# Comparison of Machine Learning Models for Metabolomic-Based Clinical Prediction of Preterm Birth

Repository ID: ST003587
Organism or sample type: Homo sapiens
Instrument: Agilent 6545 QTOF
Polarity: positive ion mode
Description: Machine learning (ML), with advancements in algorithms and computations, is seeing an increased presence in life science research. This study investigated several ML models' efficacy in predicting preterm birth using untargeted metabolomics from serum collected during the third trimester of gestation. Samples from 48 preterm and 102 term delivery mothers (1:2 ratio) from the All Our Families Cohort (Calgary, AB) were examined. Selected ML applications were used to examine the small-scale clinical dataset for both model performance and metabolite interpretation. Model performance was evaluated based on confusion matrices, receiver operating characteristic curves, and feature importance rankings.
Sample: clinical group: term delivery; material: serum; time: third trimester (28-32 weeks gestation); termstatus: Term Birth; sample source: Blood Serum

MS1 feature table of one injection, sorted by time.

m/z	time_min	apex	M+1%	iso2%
170.575	6.62	1.5e3	-	-
171.138	6.62	1.1e3	-	-
261.169	6.63	2.4e3	-	-
331.208	6.64	3.0e3	16	-
305.134	6.64	2.1e3	20	-
352.172	6.65	3.2e3	16	-
507.294	6.65	1.0e3	55	-
214.143	6.65	1.3e3	-	-
285.129	6.66	1.3e3	-	-
269.113	6.66	8.1e2	-	-
310.198	6.66	1.4e3	-	-
369.142	6.67	1.1e3	-	-
257.135	6.68	8.1e2	-	-
241.177	6.69	1.1e3	-	-
654.409	6.69	1.4e3	-	-
311.145	6.69	1.1e3	-	-
331.150	6.70	1.9e3	18	-
653.406	6.71	4.9e3	-	-
327.176	6.71	4.8e3	17	-
170.154	6.71	4.5e3	10	-
529.307	6.71	8.8e2	-	-
313.161	6.71	1.8e3	-	-
285.166	6.71	1.6e3	-	-
119.085	6.72	4.9e3	11	-
360.210	6.72	2.6e3	-	-
375.233	6.73	2.9e3	-	-
271.114	6.73	1.7e3	-	-
338.197	6.73	7.2e2	-	-
280.187	6.74	9.1e2	-	-
697.432	6.75	2.9e3	28	-
360.712	6.75	8.9e2	-	-
238.143	6.75	7.7e2	-	-
742.461	6.75	6.8e2	-	-
247.130	6.76	9.4e2	-	-
208.133	6.77	2.2e3	17	-
269.171	6.77	1.4e3	-	-
242.247	6.77	2.7e3	-	-
406.218	6.77	2.1e3	25	-
301.161	6.77	1.3e3	-	-
382.725	6.77	1.2e3	-	-
340.210	6.77	1.2e3	-	-
207.098	6.77	1.0e3	-	-
237.145	6.78	2.9e3	-	-
741.458	6.78	1.6e3	-	-
382.223	6.79	3.5e3	11	-
261.109	6.79	2.6e3	13	-
227.126	6.79	9.4e2	-	-
158.153	6.79	9.1e2	-	-
237.109	6.80	4.3e3	-	-
329.192	6.80	1.6e3	-	-
334.236	6.80	1.2e3	-	-
112.059	6.80	8.0e2	-	-
579.333	6.80	7.4e2	-	-
244.262	6.81	4.1e3	15	-
419.259	6.81	1.7e3	-	-
123.080	6.81	1.4e3	-	-
205.083	6.81	1.0e3	-	-
623.359	6.81	8.4e2	-	-
267.120	6.82	3.1e3	16	-
183.101	6.82	1.8e3	-	-
399.197	6.82	7.1e2	-	-
404.237	6.82	3.5e3	36	-
231.098	6.82	1.3e3	-	-
249.145	6.83	2.1e3	-	-
217.081	6.83	1.4e3	-	-
323.181	6.83	1.1e3	-	-
345.187	6.83	8.1e2	-	-
426.250	6.83	3.2e3	43	-
277.104	6.83	2.4e3	13	-
339.176	6.83	1.0e3	-	-
234.110	6.83	8.5e2	-	-
785.484	6.83	8.0e2	-	-
126.548	6.84	1.6e3	-	-
213.111	6.84	8.5e2	-	-
210.146	6.84	7.1e2	-	-
244.226	6.84	6.8e2	-	-
155.106	6.85	1.0e3	-	-
425.212	6.85	9.4e2	-	-
292.189	6.85	1.9e3	25	-
463.285	6.85	9.9e2	-	-
177.089	6.85	8.2e2	-	-
370.257	6.85	7.9e2	-	-
235.093	6.85	6.8e2	-	-
448.263	6.86	2.8e3	45	-
164.077	6.86	8.3e2	-	-
219.174	6.86	1.2e3	-	-
211.596	6.86	1.1e3	29	-
407.204	6.86	7.6e2	-	-
205.120	6.86	7.1e2	-	-
271.189	6.87	9.8e2	-	-
470.777	6.87	1.2e3	-	-
327.176	6.89	3.3e3	18	-
492.790	6.90	9.3e2	36	-
373.218	6.90	9.0e2	-	-
470.276	6.90	2.5e3	17	-
264.157	6.90	2.3e3	-	-
389.214	6.90	1.5e3	-	-
369.141	6.91	3.1e3	19	-
337.124	6.91	3.2e3	16	-
263.161	6.91	1.7e3	-	-
301.197	6.92	1.6e3	20	-
323.146	6.92	1.0e3	-	-
473.234	6.92	8.8e2	-	-
325.161	6.92	8.5e2	-	-
411.227	6.92	8.3e2	-	-
295.069	6.92	7.6e2	-	-
219.097	6.92	6.9e2	-	-
142.056	6.92	1.7e3	-	-
112.036	6.92	1.6e3	-	-
287.080	6.92	1.5e3	-	-
195.138	6.93	2.5e3	-	-
153.091	6.93	2.3e3	-	-
492.289	6.93	1.9e3	-	-
302.044	6.93	1.7e3	-	-
230.175	6.93	1.3e3	-	-
465.175	6.93	1.1e3	-	-
355.171	6.93	8.5e2	-	-
157.123	6.93	3.6e3	13	-
132.549	6.93	3.3e3	-	-
203.127	6.93	2.5e3	12	-
514.302	6.93	1.6e3	-	-
107.086	6.93	1.6e3	-	-
471.192	6.93	1.3e3	-	-
298.073	6.93	1.1e3	-	-
458.158	6.93	1.1e3	-	-
162.068	6.93	8.4e2	-	-
167.065	6.93	7.5e2	-	-
490.274	6.94	4.9e3	24	-
125.096	6.94	4.5e3	12	-
212.020	6.94	2.6e3	-	-
282.101	6.94	2.2e3	-	-
271.151	6.94	1.4e3	-	-
478.312	6.94	1.1e3	27	-
242.632	6.94	1.0e3	37	-
91.054	6.94	8.8e2	-	-
351.148	6.94	8.2e2	-	-
509.354	6.94	3.1e3	25	-
180.174	6.94	2.3e3	17	-
135.080	6.94	2.0e3	-	-
484.257	6.94	1.6e3	26	-
531.335	6.94	9.6e2	-	-
163.148	6.94	9.4e2	-	-
181.159	6.94	9.1e2	-	-
209.117	6.95	2.8e3	12	-
162.086	6.95	1.9e3	25	-
227.164	6.95	7.3e2	-	-
241.119	6.96	4.3e3	14	-
282.138	6.96	1.4e3	-	-
536.315	6.96	1.2e3	-	-
439.192	6.96	1.1e3	-	-
208.169	6.96	9.5e2	-	-
223.094	6.96	1.9e3	-	-
514.804	6.96	7.6e2	-	-
213.146	6.97	5.1e3	9	-
433.240	6.97	1.0e3	-	-
423.197	6.97	3.2e3	18	-
163.038	6.97	2.2e3	-	-
279.038	6.98	2.1e3	12	-
251.161	6.98	1.6e3	-	-
217.046	6.98	1.5e3	-	-
158.154	6.98	1.2e3	-	-
355.208	6.98	9.7e2	-	-
558.328	6.98	8.0e2	76	-
193.120	6.99	4.7e3	14	-
328.247	6.99	7.1e2	-	-
455.252	6.99	7.0e2	-	-
263.131	7.00	9.2e2	-	-
477.265	7.00	7.8e2	-	-
273.109	7.00	7.3e2	-	-
367.135	7.01	7.6e2	-	-
265.104	7.01	3.2e3	13	-
337.161	7.01	2.4e3	15	-
324.213	7.01	1.4e3	-	-
169.086	7.02	1.7e3	-	-
259.129	7.02	8.5e2	-	-
237.109	7.03	3.2e3	12	-
295.114	7.03	3.3e3	15	-
167.106	7.03	7.7e2	-	-
123.117	7.03	7.4e2	-	-
209.151	7.04	7.1e2	-	-
173.165	7.04	1.1e3	-	-
121.101	7.04	7.5e2	-	-
186.148	7.05	5.1e3	8	-
186.956	7.05	7.8e2	-	-
483.255	7.06	1.3e3	-	-
337.197	7.06	1.0e3	-	-
265.140	7.06	1.7e3	16	-
491.317	7.06	9.0e2	31	-
237.164	7.06	6.9e2	-	-
233.115	7.07	4.3e3	14	-
447.291	7.07	2.2e3	21	-
535.343	7.07	1.8e3	-	-
381.187	7.07	1.3e3	22	-
580.372	7.08	7.3e2	-	-
236.161	7.08	4.9e3	-	-
221.114	7.08	2.9e3	14	-
119.085	7.08	7.6e2	-	-
421.182	7.09	3.2e3	22	-
292.151	7.09	2.6e3	-	-
223.130	7.09	1.4e3	-	-
133.065	7.09	1.1e3	-	-
230.048	7.09	1.0e3	-	-
235.027	7.09	8.5e2	-	-
579.369	7.09	2.4e3	-	-
189.022	7.09	1.1e3	-	-
236.065	7.09	7.3e2	-	-
151.075	7.09	7.1e2	-	-
291.119	7.10	2.0e3	18	-
107.967	7.10	7.2e2	-	-
253.104	7.10	3.0e3	12	-
274.236	7.11	4.3e3	14	-
315.176	7.12	2.9e3	14	-
623.396	7.12	3.1e3	29	-
327.176	7.13	1.3e3	-	-
667.422	7.13	3.4e3	28	-
407.202	7.13	1.2e3	-	-
171.138	7.13	1.1e3	-	-
585.268	7.13	8.4e2	31	-
367.218	7.14	2.3e3	34	-
153.127	7.14	1.5e3	-	-
712.451	7.14	7.7e2	-	-
128.951	7.15	1.3e3	-	-
241.142	7.15	6.7e2	-	-
341.192	7.15	5.3e3	18	-
411.245	7.15	3.3e3	49	-
309.130	7.16	2.6e3	16	-
711.448	7.16	2.4e3	-	-
269.135	7.16	1.2e3	-	-
163.075	7.17	3.3e3	-	-
145.065	7.17	1.3e3	-	-
292.187	7.17	8.9e2	-	-
142.041	7.17	7.7e2	-	-
433.258	7.17	3.3e3	46	-
389.232	7.17	3.0e3	41	-
117.069	7.17	8.1e2	-	-
209.115	7.18	2.8e3	12	-
205.119	7.18	9.0e2	-	-
295.069	7.18	8.4e2	-	-
270.206	7.18	7.3e2	-	-
755.474	7.18	1.5e3	-	-
537.301	7.18	1.1e3	33	-
400.253	7.18	7.6e2	-	-
238.104	7.18	6.8e2	-	-
381.187	7.19	4.4e3	21	-
227.059	7.19	3.9e3	10	-
125.096	7.19	1.7e3	-	-
295.156	7.19	8.0e2	-	-
169.594	7.19	6.7e2	-	-
359.136	7.19	3.0e3	20	-
320.182	7.19	2.9e3	17	-
239.163	7.19	2.3e3	20	-
171.102	7.19	2.1e3	-	-
329.103	7.19	1.7e3	-	-
158.153	7.19	1.6e3	-	-
328.095	7.19	1.6e3	-	-
609.290	7.19	1.2e3	34	-
369.122	7.19	1.1e3	33	-
185.569	7.19	1.0e3	-	-
221.153	7.19	9.0e2	-	-
603.279	7.19	8.4e2	-	-
107.086	7.19	7.2e2	-	-
331.104	7.19	6.8e2	-	-
382.143	7.20	2.7e3	-	-
615.307	7.20	1.4e3	33	-
799.500	7.20	1.1e3	-	-
602.273	7.20	1.0e3	-	-
292.211	7.20	1.0e3	-	-
889.484	7.20	8.0e2	-	-
301.197	7.20	3.2e3	15	-
455.271	7.20	3.2e3	41	-
244.262	7.20	1.2e3	-	-
376.126	7.20	1.2e3	-	-
203.093	7.20	7.6e2	-	-
398.108	7.20	7.5e2	-	-
300.197	7.20	7.2e2	-	-
393.187	7.21	7.1e2	-	-
477.284	7.22	2.9e3	47	-
383.149	7.22	9.3e2	-	-
373.218	7.22	9.1e2	-	-
324.213	7.23	2.8e3	19	-
277.118	7.23	2.1e3	22	-
353.192	7.23	1.0e3	-	-
535.285	7.23	7.6e2	-	-
559.247	7.23	7.5e2	-	-
444.279	7.23	6.8e2	-	-
521.310	7.23	2.1e3	52	-
160.544	7.23	1.9e3	-	-
626.351	7.23	1.7e3	30	-
138.549	7.23	1.3e3	-	-
553.230	7.23	8.2e2	-	-
499.296	7.24	2.5e3	52	-
488.299	7.24	1.7e3	31	-
263.088	7.24	2.3e3	-	-
466.313	7.24	1.8e3	25	-
391.207	7.24	1.5e3	22	-
285.070	7.25	1.7e3	14	-
648.333	7.25	1.2e3	30	-
543.824	7.25	8.2e2	40	-
266.145	7.25	5.1e3	23	-
339.176	7.25	3.3e3	17	-
249.108	7.25	3.0e3	20	-
330.263	7.25	1.4e3	-	-
313.160	7.25	1.3e3	-	-
497.203	7.25	9.9e2	-	-
309.166	7.26	4.2e3	15	-
172.028	7.26	1.7e3	-	-
150.071	7.26	1.6e3	-	-
565.336	7.26	1.2e3	-	-
531.282	7.26	1.1e3	-	-
253.104	7.26	6.6e2	-	-
358.181	7.27	1.8e3	40	-
188.000	7.27	1.5e3	-	-
375.220	7.27	1.5e3	39	-
57.069	7.27	1.2e3	-	-
587.348	7.27	8.6e2	-	-
175.080	7.27	7.2e2	-	-
190.000	7.27	7.1e2	-	-
241.140	7.27	4.3e3	14	-
521.261	7.27	1.7e3	26	-
543.323	7.27	1.6e3	-	-
490.220	7.27	1.1e3	38	-
230.143	7.27	8.5e2	-	-
538.251	7.27	8.5e2	-	-
131.001	7.28	3.8e3	-	-
127.112	7.28	3.7e3	-	-
320.100	7.28	3.6e3	-	-
170.083	7.28	1.5e3	19	-
239.130	7.28	1.3e3	-	-
255.115	7.28	1.2e3	-	-
291.155	7.28	1.2e3	-	-
439.192	7.28	7.6e2	-	-
345.223	7.28	3.7e3	-	-
313.096	7.28	1.6e3	-	-
327.140	7.28	1.1e3	-	-
411.197	7.28	9.6e2	-	-
565.837	7.28	8.0e2	-	-
246.118	7.28	7.2e2	-	-
109.101	7.29	1.0e3	-	-
208.169	7.29	9.0e2	-	-
609.361	7.29	7.7e2	-	-
321.166	7.30	1.3e3	26	-
386.252	7.30	1.3e3	30	-
191.105	7.30	8.1e2	-	-
484.273	7.30	6.9e2	-	-
295.070	7.31	1.5e3	-	-
265.176	7.32	4.2e3	16	-
418.234	7.32	7.8e2	48	-
247.129	7.33	2.8e3	14	-
410.288	7.33	1.3e3	30	-
506.287	7.33	6.9e2	-	-
433.275	7.34	4.2e3	18	-
462.260	7.34	9.1e2	-	-
440.247	7.34	9.0e2	-	-
237.151	7.34	7.1e2	-	-
346.225	7.34	7.0e2	-	-
477.300	7.35	2.7e3	24	-
219.098	7.35	8.7e2	-	-
156.578	7.35	7.7e2	-	-
255.156	7.35	2.2e3	14	-
193.119	7.35	2.1e3	-	-
329.195	7.36	1.3e3	-	-
337.198	7.36	1.1e3	-	-
210.058	7.36	8.2e2	-	-
239.127	7.36	2.9e3	-	-
69.994	7.36	1.3e3	-	-
165.127	7.36	7.1e2	-	-
277.138	7.37	3.6e3	15	-
319.148	7.37	1.5e3	-	-
275.123	7.37	1.3e3	-	-
159.554	7.37	1.2e3	-	-
259.129	7.37	1.0e3	-	-
91.504	7.37	9.8e2	-	-
105.033	7.37	7.1e2	-	-
271.089	7.37	6.9e2	-	-
90.507	7.38	2.8e3	-	-
206.088	7.38	1.9e3	21	-
391.207	7.38	1.7e3	24	-
84.960	7.38	1.6e3	-	-
323.079	7.38	1.2e3	-	-
175.071	7.38	9.1e2	-	-
231.097	7.38	8.4e2	-	-
267.078	7.38	6.7e2	-	-
125.986	7.38	3.5e3	-	-
390.249	7.38	3.0e3	22	-
355.210	7.38	2.9e3	22	-
216.097	7.38	2.3e3	16	-
90.976	7.38	2.1e3	-	-
271.049	7.38	2.0e3	20	-
463.190	7.38	2.0e3	19	-
243.055	7.38	1.9e3	-	-
220.934	7.38	1.6e3	-	-
68.993	7.38	1.6e3	-	-
215.058	7.38	1.4e3	-	-
305.027	7.38	1.3e3	-	-
226.052	7.38	1.3e3	-	-
101.950	7.38	1.3e3	-	-
340.178	7.38	1.2e3	-	-
243.941	7.38	1.1e3	-	-
237.041	7.38	9.7e2	-	-
214.917	7.38	9.1e2	-	-
